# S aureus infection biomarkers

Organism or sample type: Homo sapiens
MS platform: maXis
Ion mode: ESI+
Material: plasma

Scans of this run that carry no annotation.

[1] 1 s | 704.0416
644.0071 ... 1000, 645.0026 ... 167, 602.0217 ... 100, 646.0151 ... 53

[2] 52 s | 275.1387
245.0808 ... 1000, 126.0905 ... 886, 227.0690 ... 453, 209.0571 ... 232, 190.0846 ... 231, 199.0904 ... 169, 160.0253 ... 129, 246.0809 ... 127, 178.0374 ... 123, 186.0432 ... 67, 142.0172 ... 67, 204.0550 ... 62, 125.1041 ... 61, 228.0751 ... 60, 232.0448 ... 55, 127.0959 ... 54, 202.0733 ... 53, 214.0376 ... 52, 194.0343 ... 51, 249.0708 ... 47, 263.0963 ... 45, 184.0640 ... 43, 98.0609 ... 40, 200.0595 ... 39, 220.0846 ... 37, 182.0518 ... 32, 247.0675 ... 30, 203.0820 ... 29, 166.0611 ... 27, 229.0572 ... 25, 176.0196 ... 25, 158.0032 ... 24, 213.0585 ... 24, 153.1046 ... 24, 162.0493 ... 23, 98.0884 ... 22

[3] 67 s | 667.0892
622.0288 ... 1000, 623.0344 ... 117, 540.0061 ... 108, 477.9788 ... 75, 624.0267 ... 46, 193.0883 ... 41

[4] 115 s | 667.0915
622.0301 ... 1000, 623.0283 ... 215, 540.0010 ... 124, 455.9906 ... 34, 558.0110 ... 32, 477.9999 ... 31, 257.0182 ... 28, 528.9602 ... 28, 456.0237 ... 28

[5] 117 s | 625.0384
622.0281 ... 1000, 623.0319 ... 322, 540.0062 ... 150, 477.9894 ... 66, 558.0164 ... 50, 393.9709 ... 43, 475.9915 ... 37, 541.0065 ... 35, 455.9873 ... 30, 413.9765 ... 28, 415.9712 ... 26, 331.9530 ... 21

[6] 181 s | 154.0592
127.0346 ... 1000, 151.0354 ... 287, 107.0288 ... 147, 129.0445 ... 122, 101.0201 ... 122, 109.0442 ... 110, 128.0371 ... 96, 121.0437 ... 80, 141.0522 ... 79, 136.0560 ... 53, 141.0130 ... 52, 152.0376 ... 44, 139.0346 ... 38, 114.0288 ... 34, 136.0298 ... 34, 115.0318 ... 29, 82.0394 ... 28, 135.0471 ... 26, 147.0358 ... 24, 113.0219 ... 23, 108.0348 ... 23, 105.0325 ... 22, 141.0303 ... 22, 91.0563 ... 21

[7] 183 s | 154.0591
127.0349 ... 1000, 151.0359 ... 239, 101.0197 ... 150, 121.0434 ... 109, 129.0437 ... 107, 107.0279 ... 98, 128.0376 ... 85, 141.0514 ... 71, 141.0166 ... 67, 109.0433 ... 56, 136.0553 ... 54, 139.0343 ... 37, 152.0382 ... 34, 108.0371 ... 25, 119.0494 ... 24, 136.0319 ... 22, 100.9981 ... 21, 120.0329 ... 21, 123.0370 ... 20

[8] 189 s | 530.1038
354.0712 ... 1000, 170.0261 ... 302, 138.0545 ... 301, 355.0756 ... 214, 110.0596 ... 175, 185.0511 ... 134, 321.0899 ... 109, 354.0161 ... 53, 218.0887 ... 52, 322.0818 ... 51, 530.1021 ... 42, 136.0511 ... 41, 139.0573 ... 41, 129.0994 ... 34, 112.0655 ... 34, 356.0679 ... 33, 231.0463 ... 33

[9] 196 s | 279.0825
263.0803 ... 1000, 245.0710 ... 570, 204.0346 ... 414, 264.0852 ... 220, 217.0773 ... 216, 222.0434 ... 170, 205.0403 ... 159, 177.0835 ... 98, 223.0481 ... 85, 130.0670 ... 79, 189.0793 ... 79, 169.0781 ... 74, 176.0347 ... 71, 203.0219 ... 60, 203.0586 ... 59, 208.0248 ... 58, 245.0238 ... 52, 181.0322 ... 51, 207.0489 ... 51, 236.9997 ... 50

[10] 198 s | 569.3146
569.3143 ... 1000, 569.1868 ... 15

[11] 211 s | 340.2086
260.0281 ... 1000, 288.0229 ... 965, 232.0336 ... 344, 261.0333 ... 236, 133.0866 ... 122, 289.0414 ... 99, 89.0594 ... 77, 323.1160 ... 69, 163.0311 ... 63, 191.0129 ... 62, 167.0719 ... 61, 296.1529 ... 60, 100.9888 ... 58, 289.0226 ... 57, 230.0416 ... 55, 163.1156 ... 54, 259.0248 ... 52, 313.2057 ... 52

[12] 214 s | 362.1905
299.1394 ... 1000, 300.1392 ... 283, 225.0982 ... 145, 211.1242 ... 143, 271.1426 ... 138, 227.1196 ... 126, 242.1089 ... 115, 255.1093 ... 102, 256.1147 ... 93, 236.1060 ... 91, 257.1307 ... 80, 212.1325 ... 71, 225.0697 ... 71, 105.0661 ... 69, 213.1046 ... 67, 240.1264 ... 67, 268.0957 ... 67, 167.0868 ... 66, 283.1046 ... 66, 284.1130 ... 66, 239.1169 ... 64, 297.1281 ... 63, 272.1417 ... 61, 301.1455 ... 61, 249.1254 ... 60, 227.0788 ... 59, 228.1166 ... 57, 350.1141 ... 57, 213.0677 ... 54

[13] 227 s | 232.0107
134.0461 ... 1000, 149.0344 ... 750, 200.0394 ... 643, 150.0402 ... 505, 199.0314 ... 466, 232.0123 ... 335, 184.0426 ... 258, 133.0369 ... 204, 164.0039 ... 150, 181.0037 ... 137, 165.0086 ... 121, 135.0514 ... 92, 201.0397 ... 85, 136.0078 ... 56, 182.0114 ... 54, 145.0342 ... 51, 121.0398 ... 46, 185.0504 ... 43, 145.0103 ... 41, 215.0167 ... 40, 105.0389 ... 37, 148.0322 ... 36, 151.0458 ... 31, 146.8594 ... 27, 105.0712 ... 26, 122.0475 ... 26

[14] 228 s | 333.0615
241.0984 ... 1000, 255.1123 ... 606, 226.0709 ... 371, 213.0996 ... 246, 240.0866 ... 237, 333.0613 ... 194, 283.1021 ... 191, 227.1176 ... 175, 256.1176 ... 136, 237.1072 ... 127, 242.0972 ... 116, 229.0975 ... 96, 245.1054 ... 94, 199.0897 ... 93, 227.0750 ... 89, 301.1104 ... 79, 214.1068 ... 78, 204.0688 ... 78, 231.0569 ... 75, 212.0958 ... 73, 246.1189 ... 73, 238.0920 ... 70, 210.0838 ... 68, 288.1466 ... 68, 184.1051 ... 66, 185.0998 ... 63, 188.0748 ... 61, 215.0794 ... 59, 218.8695 ... 56, 284.1095 ... 56, 211.0860 ... 53, 136.0757 ... 49, 331.1648 ... 46, 167.0712 ... 45, 268.0827 ... 45

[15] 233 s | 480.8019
479.2824 ... 1000, 133.0851 ... 250, 337.2111 ... 70, 177.1177 ... 58, 336.2609 ... 54, 195.1052 ... 53, 169.0706 ... 52, 335.2432 ... 52

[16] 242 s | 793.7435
213.0884 ... 1000, 284.1245 ... 603, 514.1770 ... 388, 183.1482 ... 351, 339.2022 ... 282, 211.1421 ... 268, 443.1459 ... 204, 764.4305 ... 179, 763.9220 ... 166, 231.0624 ... 135, 169.1323 ... 114, 141.0982 ... 110, 328.1139 ... 107, 228.1715 ... 100, 185.0571 ... 98, 242.1534 ... 97, 230.1136 ... 93, 203.0655 ... 93, 764.9328 ... 91, 185.0906 ... 88, 496.1689 ... 82, 298.1792 ... 75, 425.1322 ... 74, 302.1367 ... 67, 311.2093 ... 64, 197.1301 ... 63, 622.3312 ... 57, 427.1418 ... 56, 325.1833 ... 56, 486.2013 ... 55, 214.0907 ... 54, 310.1007 ... 53, 131.1179 ... 53, 169.0975 ... 53, 285.1274 ... 52, 623.3325 ... 52

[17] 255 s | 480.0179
304.0877 ... 1000, 184.0407 ... 538, 320.0849 ... 470, 138.0546 ... 277, 316.0843 ... 188, 305.0934 ... 147, 185.0437 ... 143, 321.0900 ... 135, 334.0937 ... 128, 335.1055 ... 128, 198.0595 ... 104, 287.1366 ... 103, 478.3047 ... 87, 302.0686 ... 82, 358.1898 ... 76, 367.0795 ... 73, 147.1140 ... 65, 477.3078 ... 65, 287.1087 ... 61, 205.1276 ... 61, 194.0836 ... 60, 317.0961 ... 59, 154.0315 ... 51, 183.9811 ... 50, 153.0779 ... 49, 306.1039 ... 47, 359.1858 ... 47, 336.1045 ... 46, 312.9675 ... 46, 171.1214 ... 44, 304.0461 ... 44

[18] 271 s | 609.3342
180.1015 ... 1000, 303.1703 ... 248, 182.0825 ... 107, 484.2440 ... 100, 181.1057 ... 87, 124.0733 ... 84, 164.0723 ... 60, 304.1757 ... 48, 287.1344 ... 41, 301.1566 ... 40, 134.0979 ... 35, 303.1147 ... 33, 482.2341 ... 31, 288.1357 ... 27, 455.2969 ... 27, 482.1967 ... 26, 607.3073 ... 25, 178.0882 ... 25, 343.1545 ... 23, 486.2681 ... 22, 232.1003 ... 22, 491.2756 ... 21, 413.1983 ... 21, 237.1673 ... 21, 484.1646 ... 21, 225.1712 ... 20, 336.1261 ... 20

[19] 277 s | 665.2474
315.1331 ... 1000, 315.0988 ... 981, 188.0703 ... 625, 233.0929 ... 614, 205.0981 ... 375, 622.0180 ... 277, 443.1455 ... 205, 316.1084 ... 197, 232.0819 ... 195, 333.1108 ... 187, 316.1393 ... 167, 297.0875 ... 139, 187.0862 ... 132, 291.0974 ... 127, 234.0949 ... 108, 529.2015 ... 108, 206.0994 ... 95, 101.0225 ... 83, 287.1009 ... 69, 96.0454 ... 69, 207.1152 ... 68, 185.0867 ... 66, 235.1049 ... 65, 136.0748 ... 64, 189.0773 ... 56, 287.1515 ... 54, 255.1108 ... 53, 241.0969 ... 52, 94.0682 ... 51, 269.1261 ... 50, 511.1955 ... 50, 191.0808 ... 50, 243.1111 ... 49, 315.0441 ... 49, 162.0636 ... 48, 273.1219 ... 48

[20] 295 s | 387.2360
387.2332 ... 1000, 217.1047 ... 937, 218.1078 ... 99, 217.0631 ... 68, 192.8822 ... 65, 95.0486 ... 65, 131.0681 ... 58, 385.2808 ... 58, 254.1636 ... 56, 245.1487 ... 54

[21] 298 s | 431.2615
431.2617 ... 1000, 261.1312 ... 648, 262.1309 ... 97, 321.2542 ... 58, 171.1151 ... 36, 414.3116 ... 33, 201.1691 ... 31, 203.1762 ... 31, 145.0982 ... 30, 126.0176 ... 29, 238.1482 ... 29, 220.8773 ... 24, 341.1277 ... 23, 231.1717 ... 22, 304.1888 ... 22

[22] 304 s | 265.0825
167.0836 ... 1000, 165.0704 ... 431, 152.0618 ... 409, 166.0736 ... 203, 168.0870 ... 177, 237.1066 ... 91, 152.0012 ... 44

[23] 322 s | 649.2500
299.1386 ... 1000, 300.1396 ... 269, 445.2022 ... 133, 326.1257 ... 101, 327.1316 ... 90, 428.1572 ... 58, 301.1428 ... 58, 188.0688 ... 47, 315.1689 ... 45, 427.1858 ... 44, 120.0779 ... 41, 298.1254 ... 40, 207.1118 ... 38, 446.2007 ... 36, 441.1646 ... 34, 302.1624 ... 33, 271.1440 ... 32, 282.1385 ... 32, 205.0970 ... 31, 162.0935 ... 29, 257.1219 ... 28, 319.1234 ... 28, 371.1559 ... 28, 299.0835 ... 28, 190.0892 ... 26, 381.1454 ... 25, 227.1167 ... 25, 442.1727 ... 24, 372.1573 ... 23, 649.2545 ... 22, 243.1059 ... 20

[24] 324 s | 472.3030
472.3063 ... 1000, 454.2878 ... 170, 397.2733 ... 71, 147.1133 ... 47, 369.1726 ... 46

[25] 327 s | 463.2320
191.1070 ... 1000, 205.1219 ... 782, 184.0716 ... 400, 141.0178 ... 365, 217.1218 ... 204, 287.2057 ... 201, 245.1525 ... 199, 149.0593 ... 172, 192.1095 ... 150, 288.2043 ... 137, 203.1064 ... 120, 189.0944 ... 95, 179.1025 ... 94, 201.1651 ... 86, 163.0814 ... 86, 206.1216 ... 85, 165.0903 ... 83, 231.1352 ... 77, 113.0230 ... 70, 215.1786 ... 68, 95.0813 ... 61, 119.0460 ... 55, 159.0259 ... 55, 215.1065 ... 54, 225.1259 ... 53, 246.1544 ... 52, 414.3020 ... 52, 444.7584 ... 52, 97.1021 ... 50, 243.1443 ... 47, 286.1851 ... 46

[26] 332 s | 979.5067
416.2099 ... 1000, 136.0753 ... 835, 120.0789 ... 748, 248.1235 ... 673, 147.0771 ... 438, 270.1428 ... 416, 129.1006 ... 409, 201.1236 ... 322, 440.2220 ... 291, 283.1421 ... 247, 398.2018 ... 234, 216.0980 ... 230, 702.3348 ... 212, 251.1032 ... 179, 230.1147 ... 171, 377.1898 ... 169, 229.1172 ... 167, 169.0940 ... 159, 170.0430 ... 159, 417.2074 ... 157, 538.2572 ... 136, 207.1139 ... 131, 219.1446 ... 129, 544.2769 ... 129, 330.1801 ... 125, 181.0581 ... 123, 187.1089 ... 123, 380.1662 ... 123, 539.2360 ... 123, 379.1268 ... 120, 511.2531 ... 120, 223.1106 ... 115, 316.1656 ... 115, 199.0674 ... 112, 669.3592 ... 109, 379.1664 ... 105

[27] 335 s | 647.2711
299.1381 ... 1000, 300.1415 ... 194, 647.2698 ... 192, 301.1181 ... 115, 441.1640 ... 107, 255.1113 ... 100, 443.1806 ... 95, 327.1333 ... 94, 190.0845 ... 92, 205.0963 ... 74, 286.1292 ... 49, 329.1484 ... 49, 331.1271 ... 40, 271.1441 ... 38, 283.1087 ... 38, 285.1236 ... 36, 326.1251 ... 34, 271.1092 ... 34, 413.1690 ... 34, 442.1649 ... 34, 273.1239 ... 32, 284.1116 ... 27, 115.0372 ... 26, 229.0995 ... 26, 303.1353 ... 26, 383.1566 ... 25, 162.0872 ... 24, 267.1137 ... 24, 207.1124 ... 22, 148.0748 ... 20

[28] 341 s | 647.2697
313.1532 ... 1000, 469.2909 ... 337, 255.1149 ... 204, 647.2669 ... 184, 443.1864 ... 168, 314.1621 ... 167, 299.1348 ... 166, 136.0779 ... 124, 299.1004 ... 112, 470.3014 ... 110, 287.1362 ... 107, 315.1372 ... 90, 229.0998 ... 89, 441.1626 ... 89, 300.1502 ... 87, 425.1601 ... 87, 340.1389 ... 86, 179.0654 ... 83, 451.2934 ... 81, 645.3176 ... 81, 283.1048 ... 80, 159.0857 ... 76, 189.0925 ... 72, 327.1287 ... 65, 227.1148 ... 62, 317.1167 ... 60, 207.1188 ... 59, 101.0708 ... 57, 302.1202 ... 55, 414.1803 ... 55, 242.1098 ... 55, 433.2693 ... 54, 442.1707 ... 53, 215.0883 ... 53, 366.2057 ... 53, 369.1514 ... 52

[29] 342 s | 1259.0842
416.2120 ... 1000, 248.1216 ... 336, 440.2093 ... 173, 417.2128 ... 161, 437.1916 ... 145, 398.2010 ... 139, 270.1471 ... 133, 120.0797 ... 129, 147.0740 ... 124, 230.1160 ... 122, 169.0934 ... 86, 136.0748 ... 79, 226.1154 ... 70, 216.1030 ... 70, 815.4120 ... 65, 702.3418 ... 64, 381.1725 ... 57, 314.1343 ... 56, 399.1979 ... 56, 685.3419 ... 55, 412.2209 ... 53, 240.1334 ... 49, 454.2238 ... 49, 215.1358 ... 48, 526.2678 ... 46, 548.1904 ... 45, 249.1298 ... 44, 544.2750 ... 44, 527.2536 ... 44, 229.1121 ... 43, 311.1746 ... 43, 365.1784 ... 43, 342.2111 ... 42, 254.1483 ... 40, 382.2047 ... 40, 1210.9443 ... 40

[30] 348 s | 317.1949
141.0531 ... 1000, 169.0488 ... 520, 95.0500 ... 411, 113.0606 ... 262, 97.0657 ... 88, 123.0427 ... 62, 96.0508 ... 53, 142.0544 ... 45, 170.0512 ... 45, 159.0667 ... 39, 149.0929 ... 38

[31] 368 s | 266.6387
184.0717 ... 1000, 104.1066 ... 615, 190.9627 ... 528, 216.9785 ... 493, 135.0424 ... 290, 223.1304 ... 246, 154.9407 ... 239, 172.9504 ... 221, 228.9755 ... 181, 198.9699 ... 174, 112.9917 ... 164, 136.9291 ... 146, 214.9680 ... 137, 124.9984 ... 127, 153.0520 ... 115, 167.0687 ... 114, 149.0110 ... 94, 130.9990 ... 92, 224.1338 ... 85, 210.9633 ... 80, 98.9875 ... 70, 162.9470 ... 65, 180.9487 ... 63, 135.9222 ... 62, 148.9781 ... 62, 244.0219 ... 58, 121.0300 ... 56, 240.0961 ... 52, 118.9182 ... 50, 165.0143 ... 50, 131.0809 ... 49, 236.9832 ... 49, 208.9771 ... 49, 209.1171 ... 48, 206.9330 ... 48, 112.0122 ... 46

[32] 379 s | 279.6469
184.0738 ... 1000, 216.9777 ... 596, 190.9623 ... 432, 124.9984 ... 274, 104.1059 ... 266, 172.9518 ... 189, 136.9282 ... 182, 112.9912 ... 178, 163.0146 ... 168, 228.9768 ... 167, 162.9449 ... 152, 198.9684 ... 139, 149.0108 ... 137, 210.9654 ... 90, 180.9579 ... 84, 131.0025 ... 83, 154.9397 ... 83, 185.0771 ... 60, 258.0347 ... 55, 181.0232 ... 54, 240.0978 ... 51, 105.1112 ... 50, 86.0961 ... 47, 146.9965 ... 43, 273.0017 ... 39, 135.9235 ... 39, 98.9816 ... 39, 214.9628 ... 38, 234.9852 ... 34, 107.0841 ... 31, 165.0262 ... 30, 192.9588 ... 30, 198.9135 ... 30, 196.9473 ... 28, 218.9764 ... 28, 154.0070 ... 27

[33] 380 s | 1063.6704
520.3398 ... 1000, 544.3396 ... 958, 184.0735 ... 413, 545.3430 ... 273, 521.3432 ... 257, 1063.6715 ... 248, 104.1069 ... 196, 502.3297 ... 52, 546.3460 ... 44, 526.3297 ... 43, 522.3459 ... 40, 542.3217 ... 32, 185.0765 ... 25

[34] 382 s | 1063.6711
520.3350 ... 1000, 544.3352 ... 920, 184.0722 ... 763, 104.1064 ... 366, 545.3401 ... 248, 521.3381 ... 248, 542.3178 ... 225, 483.2444 ... 129, 543.3231 ... 70, 526.3257 ... 56, 502.3231 ... 49, 546.3380 ... 49, 484.2470 ... 43, 522.3436 ... 42, 185.0746 ... 40, 1061.6266 ... 21

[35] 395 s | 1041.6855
496.3382 ... 1000, 546.3541 ... 941, 184.0726 ... 443, 547.3578 ... 251, 497.3417 ... 240, 104.1063 ... 220, 1041.6859 ... 198, 478.3287 ... 57, 528.3431 ... 46, 548.3616 ... 46, 498.3441 ... 36, 185.0755 ... 25

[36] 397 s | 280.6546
184.0732 ... 1000, 216.9775 ... 629, 190.9601 ... 464, 124.9994 ... 336, 104.1070 ... 291, 240.1011 ... 265, 172.9541 ... 176, 136.9333 ... 141, 185.0754 ... 139, 180.9522 ... 113, 112.9911 ... 110, 98.9838 ... 106, 198.9670 ... 99, 139.0272 ... 96, 181.0260 ... 95, 154.9416 ... 83, 135.9235 ... 79, 146.9940 ... 72, 192.9716 ... 70, 210.9650 ... 65, 149.0168 ... 62, 201.0419 ... 61, 223.9691 ... 56, 176.9627 ... 52, 163.0119 ... 51, 150.0300 ... 49, 118.9163 ... 49, 166.0656 ... 49, 258.0357 ... 49, 184.1138 ... 46, 254.9991 ... 46, 241.1906 ... 44, 130.9944 ... 43, 219.0567 ... 43

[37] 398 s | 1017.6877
184.0726 ... 1000, 496.3395 ... 482, 522.3531 ... 344, 497.3452 ... 129, 104.1070 ... 114, 185.0747 ... 75, 523.3548 ... 75, 544.3380 ... 73, 1017.6867 ... 58, 518.3212 ... 57, 459.2487 ... 53, 485.2589 ... 36, 184.0270 ... 32, 498.3516 ... 29, 520.3354 ... 27

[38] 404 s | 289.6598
214.9406 ... 1000, 256.0012 ... 982, 184.0731 ... 842, 124.9995 ... 496, 104.1080 ... 447, 188.9223 ... 389, 270.9653 ... 292, 231.9268 ... 291, 237.9905 ... 263, 274.0085 ... 260, 240.0955 ... 232, 206.9311 ... 219, 274.9910 ... 212, 190.9618 ... 202, 257.0047 ... 194, 232.9465 ... 166, 272.9910 ... 155, 231.9564 ... 147, 252.9571 ... 145, 102.0906 ... 142, 212.9427 ... 142, 272.9647 ... 142, 258.0095 ... 140, 223.9932 ... 139, 158.9960 ... 112, 216.9772 ... 112, 178.9222 ... 103, 166.0623 ... 99, 216.9199 ... 98, 112.9872 ... 96, 240.9582 ... 96, 172.9550 ... 94, 174.9883 ... 92, 234.9507 ... 91, 86.0907 ... 90, 187.9209 ... 88

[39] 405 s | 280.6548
184.0719 ... 1000, 216.9780 ... 728, 190.9618 ... 505, 104.1063 ... 429, 125.0002 ... 259, 228.9794 ... 258, 162.9459 ... 251, 198.9665 ... 220, 136.9303 ... 188, 149.0128 ... 188, 172.9516 ... 176, 112.9899 ... 147, 154.9398 ... 107, 118.9199 ... 99, 180.9586 ... 94, 167.0224 ... 83, 185.0719 ... 83, 258.0431 ... 80, 192.9598 ... 68, 214.9584 ... 54, 210.9670 ... 52, 163.0148 ... 51, 208.9732 ... 44, 86.0949 ... 42, 244.0199 ... 39, 136.9966 ... 39, 240.1022 ... 38, 131.0020 ... 32, 217.9850 ... 31, 228.9392 ... 31, 135.9210 ... 30, 165.0058 ... 30, 116.9848 ... 30, 181.0327 ... 30, 230.9976 ... 30, 98.9821 ... 29

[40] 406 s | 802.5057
184.0731 ... 1000, 504.3450 ... 171, 443.2496 ... 134, 502.3282 ... 126, 104.1056 ... 116, 445.2714 ... 102, 185.0810 ... 96, 485.2683 ... 57, 544.3329 ... 52, 146.9841 ... 49, 503.3224 ... 43, 485.2342 ... 40, 246.1030 ... 40, 86.0974 ... 39, 444.2475 ... 32, 251.0594 ... 31, 502.2730 ... 31
